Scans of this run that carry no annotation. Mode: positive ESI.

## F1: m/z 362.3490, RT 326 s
strong (>30%): 109.0641 121.0350 161.1008 180.1423 195.1018 196.9547 213.0476 218.1435 220.1350 231.0471 232.0768 244.2655 248.2033 251.0898 253.1089 257.1139 266.2270 267.2150 277.2225 288.1938 290.2787 321.1429 334.0626 342.2231 344.3185 345.3130 360.2130 360.2470

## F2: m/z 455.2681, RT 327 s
strong (>30%): 108.8751 168.0962 172.0436 188.0972 226.1459 249.1135 256.9960 271.1562 285.2455 311.2597 322.9181 325.9542 341.1198 345.1490 358.1766 365.2885 366.0077 375.2021 383.2629 430.1559 433.1949 439.2217 440.3234 447.4343 448.0154 452.2672 453.1641 453.2878

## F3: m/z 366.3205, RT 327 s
strong (>30%): 98.9875 106.0407 109.1037 113.8754 130.0554 131.0833 161.1413 193.0863 195.0241 205.1602 213.1465 248.2379 249.1386 261.1858 264.2437 267.1241 304.1697 306.0155 307.1933 324.0455 325.1498 337.2970 347.1632 353.2036 364.2812

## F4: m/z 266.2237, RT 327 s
strong (>30%): 102.0903 111.0181 129.9851 141.1275 149.1172 151.1141 153.1637 187.8680 205.0177 205.1631 211.1204 223.1691 223.1928 225.1534 239.0468 251.1310 252.1348 263.8880 264.1725
medium (5-30%): 219.2768

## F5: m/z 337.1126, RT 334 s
strong (>30%): 123.9644 172.9426 180.1264 182.8475 193.0807 203.0534 214.1733 223.0382 272.1762 273.1193 277.2359 291.1542 292.1874 299.1652 307.0293 319.7573 319.9744 321.1466 323.2788 333.1686 335.1819 335.2331
medium (5-30%): 237.7316

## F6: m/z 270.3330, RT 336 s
strong (>30%): 94.9702 131.0833 140.1057 149.1245 162.0926 223.1274 227.7649 228.2667 235.0972 251.2130 255.0568 255.2093 268.1530 268.2540

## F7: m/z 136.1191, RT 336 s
strong (>30%): 134.0784 136.1170
medium (5-30%): 93.0618 98.0965 121.0878 123.0842 134.1196

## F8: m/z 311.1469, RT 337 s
strong (>30%): 105.9525 142.9411 146.0179 166.0640 167.1094 171.1180 182.8959 187.9797 197.1586 211.0943 221.0365 221.0986 247.1572 249.1448 251.1182 275.2017 285.1579 292.1397 292.2621 293.2121 294.2148 295.2359 309.1075 309.1320 309.2018
medium (5-30%): 183.0897 247.8209 251.1623

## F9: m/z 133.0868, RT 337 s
strong (>30%): 92.0471 104.0479 111.0244 113.9688 114.1005 117.0452 117.9503 118.0563 121.0897
medium (5-30%): 82.0598 110.9007

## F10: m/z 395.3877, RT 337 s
strong (>30%): 137.0927 145.0169 156.0814 171.1024 183.8660 184.9660 196.0313 198.1908 206.1218 218.0818 228.9737 255.1647 258.8591 291.1949 294.1705 294.2797 295.2261 307.2768 311.1315 312.1097 333.1721 337.1031 347.1450 377.2379 393.2208 393.2642 393.3163 393.4315

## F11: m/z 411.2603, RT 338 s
strong (>30%): 113.0570 133.1027 144.1052 150.0639 161.1083 203.1837 204.0470 211.0971 231.1469 244.0135 246.8006 298.1396 307.2035 308.1425 320.2946 321.2962 323.2039 335.2639 343.1329 366.2091 372.8156 388.9168 393.2656 394.3477 395.2770 396.1479 408.2037 409.1852

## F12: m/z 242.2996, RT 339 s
strong (>30%): 97.0977 168.9434 172.1086 189.1684 197.1837 213.1346 223.1272 225.1861 231.1711 234.7644 235.1000 240.2789
medium (5-30%): 130.0190 225.9303

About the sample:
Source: Homo sapiens
MS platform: maXis
This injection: material: skin swab; method: electrospray ionization (positive), C18 reverse phase, maXis Impact; clinical group: healthy; extract: ethanol-water (1:1)
Title: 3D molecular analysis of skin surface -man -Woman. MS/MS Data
